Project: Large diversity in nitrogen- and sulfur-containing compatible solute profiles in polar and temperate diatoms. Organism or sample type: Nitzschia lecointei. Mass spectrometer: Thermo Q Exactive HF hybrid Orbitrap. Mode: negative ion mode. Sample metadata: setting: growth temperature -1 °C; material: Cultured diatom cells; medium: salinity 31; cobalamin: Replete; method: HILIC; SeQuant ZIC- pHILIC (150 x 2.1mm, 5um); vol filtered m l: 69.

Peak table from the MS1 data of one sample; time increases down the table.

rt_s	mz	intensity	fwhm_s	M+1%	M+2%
1198	133.040	3.2e5	15	-	-
1198	173.046	2.8e5	6	-	-
1198	201.078	2.3e5	6	-	-
1198	119.060	2.0e5	11	-	-
1198	191.057	1.9e5	28	-	-
1198	210.078	1.9e5	11	-	-
1198	228.089	1.8e5	15	-	-
1198	184.062	1.8e5	16	-	-
1198	205.073	1.5e5	10	-	-
1198	196.063	1.4e5	16	-	-
1198	225.089	1.2e5	19	-	-
1198	171.011	1.2e5	9	-	-
1198	200.094	1.2e5	9	-	-
1198	264.900	9.7e4	6	-	-
1199	152.917	2.0e5	142	-	-
1199	174.067	1.9e5	15	-	-
1199	108.056	1.0e5	7	-	-
1200	61.027	3.1e5	35	-	-
1201	88.003	1.7e5	17	-	-
1201	191.093	1.5e5	6	-	-
1201	115.075	1.3e5	23	-	-
1202	227.476	2.1e5	55	-	-
1202	74.993	1.8e5	93	-	-
1202	98.955	1.2e5	13	-	-
1202	131.082	1.2e5	6	-	-
1202	337.907	1.0e5	8	-	-
1203	60.869	5.2e5	6	-	-
1203	72.992	1.3e5	19	-	-
1203	179.057	1.2e5	14	-	-
1203	133.059	9.6e4	9	-	-
1204	214.081	2.1e5	29	-	-
1205	61.003	2.9e5	8	-	-
1205	135.030	1.1e5	9	-	-
1206	84.008	1.1e5	18	-	-
1206	72.008	1.8e5	12	-	-
1206	98.035	1.5e5	10	-	-
1207	82.040	5.1e5	10	-	-
1207	61.017	2.4e5	8	-	-
1207	150.030	2.1e5	9	-	-
1207	94.029	2.0e5	23	-	-
1207	76.987	2.0e5	6	-	-
1207	176.046	1.8e5	9	-	-
1207	161.083	1.7e5	25	-	-
1207	160.062	1.5e5	15	-	-
1207	193.073	1.5e5	8	-	-
1207	171.011	1.4e5	6	-	-
1208	61.027	3.1e5	29	-	-
1208	143.107	2.0e5	90	-	-
1208	164.082	9.8e4	10	-	-
1209	108.019	5.6e5	7	-	-
1209	95.024	5.5e5	10	-	-
1209	99.019	3.6e5	9	-	-
1209	69.008	3.2e5	11	-	-
1209	94.004	2.2e5	6	-	-
1209	235.904	1.8e5	21	-	-
1209	337.907	1.6e5	5	-	-
1209	172.957	1.5e5	21	-	-
1209	108.056	1.3e5	7	-	-
1209	151.062	1.1e5	9	-	-
1210	67.029	2.4e5	17	-	-
1210	296.883	1.7e5	24	-	-
1210	108.039	1.1e5	10	-	-
1210	105.935	8.7e4	7	-	-
1211	258.882	2.1e5	40	-	-
1211	117.019	1.1e5	8	-	-
1212	178.062	1.9e5	12	-	-
1212	294.904	1.3e5	10	-	-
1212	191.057	1.2e5	9	-	-
1214	180.077	1.1e5	8	-	-
1214	165.040	1.1e5	11	-	-
1216	238.889	1.1e5	4	-	-
1218	89.023	1.3e5	18	-	-
1218	101.060	1.2e5	6	-	-
1218	87.044	1.1e5	8	-	-
1219	82.040	6.6e5	8	-	-
1219	108.019	6.4e5	4	-	-
1219	97.040	5.4e5	4	-	-
1219	111.019	4.2e5	5	-	-
1219	138.030	3.2e5	6	-	-
1219	140.046	3.1e5	6	-	-
1219	114.019	3.1e5	17	-	-
1219	164.046	2.9e5	18	-	-
1219	120.019	2.8e5	5	-	-
1219	115.014	2.6e5	6	-	-
1219	166.062	2.5e5	27	-	-
1219	72.008	1.6e5	16	-	-
1219	133.059	1.0e5	6	-	-
1220	192.910	2.3e5	24	-	-
1220	157.123	2.0e5	41	-	-
1220	128.034	1.9e5	34	-	-
1220	164.939	1.9e5	30	-	-
1220	117.018	1.6e5	11	-	-
1221	244.905	1.0e5	11	-	-
1222	61.036	2.9e5	21	-	-
1222	165.019	1.3e5	22	-	-
1224	61.027	3.2e5	27	-	-
1224	60.958	2.3e5	14	-	-
1224	60.974	1.5e5	13	-	-
1224	204.913	1.5e5	12	-	-
1225	60.979	3.0e5	8	-	-
1226	255.901	2.1e5	20	-	-
1227	228.089	1.9e5	11	-	-
1228	138.066	3.3e5	17	-	-
1228	133.059	2.1e5	7	-	-
1228	94.029	2.0e5	13	-	-
1228	205.073	2.0e5	10	-	-
1228	94.992	1.7e5	25	-	-
1228	135.030	1.6e5	10	-	-
1228	110.024	1.5e5	13	-	-
1228	158.046	1.3e5	8	-	-
1228	138.019	1.1e5	26	-	-
1230	148.961	1.0e5	12	-	-
1231	204.089	1.8e5	9	-	-
1232	61.003	6.5e5	5	-	-
1232	166.062	2.0e5	10	-	-
1232	91.021	1.6e5	7	-	-
1233	90.009	6.5e5	5	-	-
1233	123.055	6.1e5	7	-	-
1233	110.035	5.3e5	13	-	-
1233	97.040	3.4e5	13	-	-
1233	120.019	2.7e5	10	-	-
1233	67.029	2.4e5	7	-	-
1233	193.073	2.2e5	9	-	-
1233	165.078	1.9e5	10	-	-
1233	178.062	1.8e5	11	-	-
1233	98.035	1.8e5	6	-	-
1233	180.958	1.6e5	34	-	-
1233	294.904	1.5e5	32	-	-
1233	137.046	1.5e5	9	-	-
1233	160.062	1.4e5	9	-	-
1233	185.083	1.4e5	9	-	-
1233	147.030	1.2e5	10	-	-
1234	108.019	4.8e5	11	-	-
1234	285.878	9.3e4	9	-	-
1235	61.017	4.8e5	8	-	-
1235	60.967	3.7e5	5	-	-
1235	100.039	1.6e5	36	-	-
1235	394.851	1.8e5	27	-	-
1235	232.896	1.1e5	9	-	-
1236	95.979	1.5e5	28	-	-
1236	165.019	1.4e5	18	-	-
1236	80.011	1.2e5	16	-	-
1236	388.835	1.1e5	10	-	-
1238	322.863	1.4e5	11	-	-
1238	164.939	1.2e5	7	-	-
1239	92.049	2.3e5	60	-	-
1239	296.883	1.6e5	13	-	-
1239	143.107	1.4e5	31	-	-
1239	172.957	1.2e5	6	-	-
1240	60.869	5.9e5	7	-	-
1240	213.073	2.0e5	7	-	-
1240	255.901	1.6e5	11	-	-
1240	190.918	1.6e5	13	-	-
1241	264.900	1.8e5	9	-	-
1241	73.028	1.7e5	6	-	-
1241	89.023	1.3e5	18	-	-
1241	141.001	1.1e5	22	-	-
1242	137.035	3.7e5	11	-	-
1242	228.089	2.1e5	15	-	-
1242	188.057	2.0e5	11	-	-
1242	165.078	1.9e5	11	-	-
1242	191.093	1.8e5	6	-	-
1242	203.094	1.7e5	7	-	-
1242	225.089	1.6e5	9	-	-
1242	204.089	1.6e5	23	-	-
1242	117.019	1.5e5	19	-	-
1243	159.067	6.3e5	11	-	-
1243	175.062	6.0e5	12	-	-
1243	125.035	5.9e5	7	-	-
1243	133.051	5.9e5	8	-	-
1243	93.008	5.8e5	7	-	-
1243	123.055	5.6e5	51	-	-
1243	97.040	5.3e5	7	-	-
1243	76.987	4.9e5	5	-	-
1243	189.078	4.8e5	6	-	-
1243	149.046	4.7e5	8	-	-
1243	138.066	4.6e5	8	-	-
1243	186.078	4.5e5	6	-	-
1243	111.055	4.4e5	12	-	-
1243	202.073	4.4e5	4	-	-
1243	166.062	4.3e5	4	-	-
1243	76.003	4.2e5	10	-	-
1243	161.046	4.1e5	8	-	-
1243	162.067	4.0e5	8	-	-
1243	150.030	3.8e5	7	-	-
1243	94.004	3.7e5	5	-	-
1243	177.078	3.7e5	32	-	-
1243	69.008	3.5e5	14	-	-
1243	67.029	3.4e5	13	-	-
1243	173.046	3.3e5	8	-	-
1243	190.073	3.0e5	7	-	-
1243	216.089	2.8e5	10	-	-
1243	84.019	2.8e5	11	-	-
1243	146.035	2.8e5	11	-	-
1243	98.035	2.7e5	9	-	-
1243	191.057	2.5e5	5	-	-
1243	193.073	2.5e5	5	-	-
1243	138.030	2.4e5	9	-	-
1243	134.071	2.4e5	12	-	-
1243	104.024	2.3e5	4	-	-
